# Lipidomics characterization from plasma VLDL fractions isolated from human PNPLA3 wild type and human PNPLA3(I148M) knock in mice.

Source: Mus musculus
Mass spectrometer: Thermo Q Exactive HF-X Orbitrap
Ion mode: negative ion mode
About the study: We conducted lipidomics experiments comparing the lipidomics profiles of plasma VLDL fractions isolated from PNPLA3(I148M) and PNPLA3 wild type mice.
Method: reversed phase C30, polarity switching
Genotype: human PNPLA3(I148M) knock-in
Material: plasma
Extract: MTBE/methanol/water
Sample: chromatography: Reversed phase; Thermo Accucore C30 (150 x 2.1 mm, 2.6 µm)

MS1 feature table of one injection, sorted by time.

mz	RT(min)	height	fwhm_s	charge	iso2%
225.908	2.56	1.4e5	134	-	-
238.008	2.58	1.4e5	178	-	-
227.028	2.59	6.6e4	40	-	-
249.009	2.61	1.5e5	6	-	-
264.161	2.61	6.0e4	20	-	-
242.177	2.64	5.2e4	14	-	-
248.941	2.65	1.9e5	20	-	-
348.858	2.65	7.2e4	17	-	-
446.906	2.65	6.6e4	4	-	-
561.879	2.66	6.8e4	44	-	-
219.098	2.66	5.3e4	20	-	-
582.909	2.68	6.4e4	14	-	-
239.067	2.68	5.1e4	13	-	-
380.931	2.74	9.7e4	63	-	-
249.220	2.74	5.4e4	19	-	-
587.906	2.75	5.2e4	8	-	-
249.007	2.77	1.9e5	8	-	-
248.945	2.78	1.8e5	15	-	-
209.926	2.78	5.1e4	10	-	-
224.985	2.80	9.8e4	27	-	-
207.837	2.80	7.3e4	5	-	-
248.829	2.80	6.8e4	34	-	-
229.038	2.80	6.7e4	9	-	-
239.903	2.80	5.6e4	19	-	-
249.214	2.81	6.5e4	14	-	-
225.897	2.84	1.0e5	5	-	-
349.873	2.84	9.5e4	10	-	-
652.829	2.84	5.8e4	9	-	-
235.919	2.84	5.8e4	45	-	-
204.957	2.84	5.6e4	15	-	-
540.924	2.84	5.3e4	16	-	-
226.966	2.87	7.1e4	14	-	-
490.858	2.89	5.2e4	27	-	-
394.891	2.89	5.0e4	8	-	-
331.973	2.90	6.6e4	43	-	-
582.909	2.90	6.5e4	8	-	-
212.979	2.90	5.5e4	33	-	-
250.161	2.90	5.3e4	12	-	-
610.842	2.90	5.1e4	29	-	-
486.953	2.93	5.4e4	26	-	-
